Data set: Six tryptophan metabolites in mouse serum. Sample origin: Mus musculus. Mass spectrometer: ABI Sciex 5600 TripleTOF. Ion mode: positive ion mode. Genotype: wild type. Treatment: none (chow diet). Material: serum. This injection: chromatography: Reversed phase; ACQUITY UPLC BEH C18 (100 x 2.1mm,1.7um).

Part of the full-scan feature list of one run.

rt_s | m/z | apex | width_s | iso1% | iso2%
870 | 570.867 | 2.3e3 | 16 | - | -
875 | 522.355 | 1.9e6 | 10 | 31 | 5
875 | 544.337 | 9.1e4 | 10 | 30 | -
875 | 480.309 | 3.3e4 | 10 | 30 | -
875 | 540.366 | 1.5e4 | 13 | - | -
875 | 289.641 | 9.7e3 | 10 | 37 | -
875 | 526.372 | 3.6e3 | 16 | - | -
875 | 288.641 | 3.4e3 | 10 | - | -
875 | 839.570 | 2.8e3 | 13 | - | -
878 | 590.520 | 8.4e3 | 10 | - | -
878 | 680.425 | 3.7e3 | 26 | 94 | -
878 | 834.597 | 3.2e3 | 34 | - | -
878 | 632.425 | 2.5e3 | 16 | - | -
881 | 572.370 | 1.8e4 | 8 | 30 | -
881 | 886.673 | 3.5e3 | 18 | - | -
881 | 885.669 | 3.5e3 | 16 | - | -
881 | 420.750 | 2.8e3 | 31 | - | -
883 | 482.360 | 1.0e5 | 8 | - | -
883 | 504.344 | 1.0e4 | 13 | 32 | -
883 | 419.747 | 3.0e3 | 21 | - | -
883 | 736.499 | 2.9e3 | 16 | - | -
883 | 641.439 | 2.2e3 | 18 | - | -
886 | 716.455 | 2.9e3 | 18 | - | -
886 | 418.747 | 2.5e3 | 16 | 65 | -
886 | 632.925 | 2.2e3 | 23 | - | -
888 | 580.359 | 2.8e3 | 10 | - | -
888 | 596.909 | 2.6e3 | 23 | - | -
888 | 812.527 | 2.4e3 | 31 | - | -
888 | 643.412 | 2.3e3 | 31 | - | -
891 | 425.248 | 2.4e3 | 16 | - | -
891 | 768.550 | 2.4e3 | 16 | - | -
894 | 423.253 | 3.1e3 | 21 | - | -
894 | 822.560 | 2.6e3 | 23 | - | -
896 | 548.371 | 1.2e5 | 10 | - | -
896 | 570.353 | 1.6e4 | 10 | - | -
896 | 464.314 | 5.5e3 | 10 | - | -
896 | 608.395 | 2.8e3 | 16 | - | -
896 | 793.557 | 2.4e3 | 21 | - | -
896 | 623.503 | 2.3e3 | 65 | - | -
899 | 510.356 | 3.3e5 | 8 | 27 | 5
899 | 508.376 | 5.8e4 | 8 | 29 | -
899 | 532.337 | 3.5e4 | 8 | 30 | -
899 | 594.377 | 4.5e3 | 13 | - | -
899 | 680.980 | 2.4e3 | 18 | - | -
901 | 590.381 | 2.1e4 | 8 | - | -
901 | 780.074 | 4.2e3 | 57 | - | -
901 | 874.581 | 3.3e3 | 13 | - | -
901 | 844.539 | 3.2e3 | 10 | - | -
901 | 679.438 | 2.9e3 | 36 | - | -
901 | 247.242 | 2.8e3 | 23 | - | -
901 | 772.531 | 2.7e3 | 28 | - | -
901 | 650.441 | 2.5e3 | 28 | - | -
901 | 618.428 | 2.2e3 | 16 | - | -
904 | 783.573 | 1.3e6 | 28 | - | -
904 | 780.553 | 8.2e4 | 47 | 46 | -
904 | 785.578 | 2.2e4 | 67 | 34 | -
904 | 802.535 | 1.1e4 | 39 | - | -
904 | 812.770 | 2.4e3 | 31 | - | -
904 | 792.695 | 2.2e3 | 31 | - | -
907 | 782.569 | 9.7e5 | 67 | - | -
907 | 804.551 | 1.3e5 | 36 | 46 | -
907 | 828.550 | 1.8e4 | 41 | 56 | -
907 | 758.568 | 1.7e4 | 73 | 50 | 19
907 | 765.525 | 1.2e4 | 49 | - | -
907 | 380.210 | 9.8e3 | 23 | - | -
907 | 803.542 | 9.4e3 | 23 | - | -
907 | 778.533 | 5.2e3 | 44 | - | -
907 | 878.544 | 4.0e3 | 44 | 70 | -
907 | 856.564 | 3.8e3 | 23 | - | -
907 | 794.565 | 3.7e3 | 62 | - | -
907 | 771.573 | 3.0e3 | 52 | - | -
907 | 692.462 | 2.9e3 | 23 | - | -
907 | 807.634 | 2.6e3 | 34 | - | -
907 | 383.209 | 2.5e3 | 16 | - | -
907 | 720.569 | 2.3e3 | 39 | - | -
909 | 283.263 | 5.4e4 | 21 | 19 | 6
909 | 265.253 | 1.9e4 | 21 | 22 | 5
909 | 854.568 | 4.8e3 | 16 | - | -
909 | 382.205 | 4.5e3 | 18 | - | -
909 | 795.571 | 3.9e3 | 52 | - | -
909 | 594.450 | 3.8e3 | 16 | 42 | -
909 | 872.538 | 2.9e3 | 18 | - | -
909 | 810.038 | 2.6e3 | 16 | - | -
909 | 800.530 | 2.5e3 | 36 | - | -
909 | 650.427 | 2.3e3 | 23 | 47 | -
909 | 418.751 | 2.3e3 | 8 | 76 | -
912 | 865.531 | 1.2e4 | 23 | - | -
912 | 866.582 | 7.2e3 | 18 | - | -
912 | 704.446 | 3.3e3 | 39 | - | -
912 | 339.183 | 3.1e3 | 21 | - | -
912 | 774.554 | 2.9e3 | 44 | - | -
912 | 732.597 | 2.5e3 | 16 | - | -
912 | 888.642 | 2.3e3 | 28 | - | -
914 | 536.370 | 1.7e4 | 10 | - | -
914 | 791.549 | 5.1e3 | 28 | - | -
914 | 719.568 | 4.3e3 | 41 | - | -
914 | 779.540 | 4.3e3 | 34 | - | -
914 | 781.073 | 4.2e3 | 21 | - | -
914 | 755.539 | 3.0e3 | 49 | - | -
914 | 678.435 | 2.7e3 | 60 | - | -
917 | 666.433 | 5.2e3 | 10 | - | -
917 | 782.456 | 3.1e3 | 21 | - | -
917 | 822.553 | 2.6e3 | 21 | - | -
917 | 734.557 | 2.4e3 | 62 | - | -
917 | 743.503 | 2.3e3 | 16 | - | -
922 | 805.055 | 4.1e3 | 39 | - | -
922 | 812.529 | 3.7e3 | 28 | - | -
922 | 781.088 | 3.5e3 | 13 | - | -
922 | 786.506 | 3.1e3 | 26 | - | -
922 | 628.410 | 2.6e3 | 18 | - | -
922 | 575.388 | 2.2e3 | 26 | - | -
925 | 902.536 | 2.5e3 | 23 | - | -
927 | 524.371 | 1.1e6 | 10 | 28 | 5
927 | 546.353 | 7.1e4 | 10 | 29 | 7
927 | 482.324 | 1.6e4 | 8 | - | -
927 | 681.428 | 5.5e3 | 10 | - | -
927 | 290.649 | 5.2e3 | 13 | - | -
927 | 531.014 | 4.9e3 | 16 | - | -
927 | 682.432 | 4.6e3 | 13 | - | -
927 | 592.662 | 4.3e3 | 8 | - | -
927 | 904.547 | 2.2e3 | 18 | - | -
930 | 310.312 | 6.9e3 | 26 | 31 | -
930 | 820.526 | 4.3e3 | 21 | - | -
930 | 675.450 | 3.6e3 | 8 | - | -
930 | 420.748 | 3.2e3 | 34 | 35 | -
930 | 809.527 | 2.8e3 | 18 | - | -
932 | 790.551 | 1.0e4 | 26 | - | -
932 | 310.309 | 8.1e3 | 18 | 26 | -
932 | 419.748 | 6.9e3 | 34 | 51 | -
932 | 790.681 | 5.9e3 | 67 | 69 | -
932 | 812.537 | 5.2e3 | 47 | - | -
932 | 479.339 | 2.2e3 | 13 | - | -
935 | 383.367 | 5.4e3 | 41 | 40 | -
935 | 410.762 | 3.8e3 | 28 | 76 | -
935 | 418.747 | 3.4e3 | 41 | - | -
935 | 801.544 | 3.3e3 | 26 | - | -
938 | 429.372 | 5.0e3 | 60 | - | -
938 | 821.534 | 2.3e3 | 57 | - | -
938 | 361.166 | 2.3e3 | 31 | - | -
938 | 717.589 | 2.2e3 | 67 | - | -
940 | 478.329 | 6.2e3 | 34 | - | -
940 | 810.522 | 3.9e3 | 16 | 109 | -
940 | 772.547 | 3.7e3 | 13 | 44 | -
943 | 806.568 | 1.2e5 | 73 | - | -
943 | 731.605 | 6.0e3 | 34 | 46 | -
943 | 798.563 | 3.2e3 | 31 | - | -
943 | 810.537 | 3.1e3 | 21 | - | -
943 | 336.329 | 2.7e3 | 13 | - | -
943 | 445.367 | 2.3e3 | 23 | - | -
945 | 784.576 | 1.9e5 | 21 | - | -
945 | 792.560 | 5.1e3 | 18 | - | -
945 | 818.588 | 3.6e3 | 39 | - | -
948 | 681.433 | 5.7e3 | 21 | - | -
948 | 281.663 | 4.4e3 | 21 | - | -
948 | 805.036 | 3.7e3 | 28 | - | -
951 | 524.371 | 2.8e6 | 13 | 35 | 9
951 | 522.708 | 1.6e4 | 10 | - | -
951 | 552.330 | 1.4e4 | 13 | 80 | -
951 | 815.013 | 1.3e4 | 13 | 53 | -
951 | 592.660 | 1.1e4 | 13 | - | -
951 | 506.362 | 6.2e3 | 8 | - | -
951 | 593.725 | 5.7e3 | 13 | - | -
951 | 813.514 | 4.4e3 | 18 | - | -
951 | 311.162 | 4.1e3 | 16 | 38 | -
953 | 546.353 | 9.1e4 | 13 | 28 | 9
953 | 482.324 | 4.9e4 | 10 | 21 | -
953 | 531.014 | 9.6e3 | 10 | - | -
956 | 290.649 | 6.7e3 | 16 | - | -
956 | 681.932 | 4.1e3 | 18 | - | -
956 | 504.304 | 2.9e3 | 18 | - | -
956 | 867.638 | 2.8e3 | 16 | - | -
958 | 810.528 | 2.6e3 | 26 | - | -
958 | 678.436 | 2.4e3 | 10 | - | -
961 | 704.577 | 2.9e3 | 18 | - | -
961 | 823.030 | 2.4e3 | 10 | 89 | -
964 | 782.569 | 5.9e5 | 54 | - | -
964 | 783.573 | 5.6e5 | 31 | - | -
964 | 429.373 | 5.9e3 | 83 | - | -
964 | 311.295 | 3.4e3 | 18 | 33 | -
964 | 638.404 | 3.0e3 | 8 | - | -
964 | 732.614 | 2.7e3 | 16 | - | -
966 | 303.233 | 2.7e4 | 8 | 24 | -
966 | 690.563 | 5.9e3 | 34 | - | -
969 | 764.522 | 7.2e3 | 57 | - | -
969 | 854.562 | 3.2e3 | 18 | - | -
969 | 496.340 | 2.9e3 | 47 | 48 | -
969 | 794.061 | 2.3e3 | 23 | - | -
971 | 550.386 | 7.6e4 | 10 | 36 | 7
971 | 572.368 | 7.8e3 | 10 | 33 | -
971 | 352.321 | 5.0e3 | 13 | - | -
971 | 361.167 | 2.9e3 | 21 | - | -
971 | 374.305 | 2.3e3 | 26 | - | -
974 | 689.559 | 1.3e4 | 41 | - | -
974 | 793.591 | 3.7e3 | 73 | - | -
974 | 336.278 | 3.5e3 | 31 | 49 | -
974 | 732.607 | 2.5e3 | 60 | - | -
976 | 355.284 | 5.3e3 | 13 | - | -
976 | 822.542 | 3.3e3 | 41 | - | -
976 | 811.533 | 2.2e3 | 21 | - | -
979 | 804.552 | 7.6e4 | 54 | 50 | -
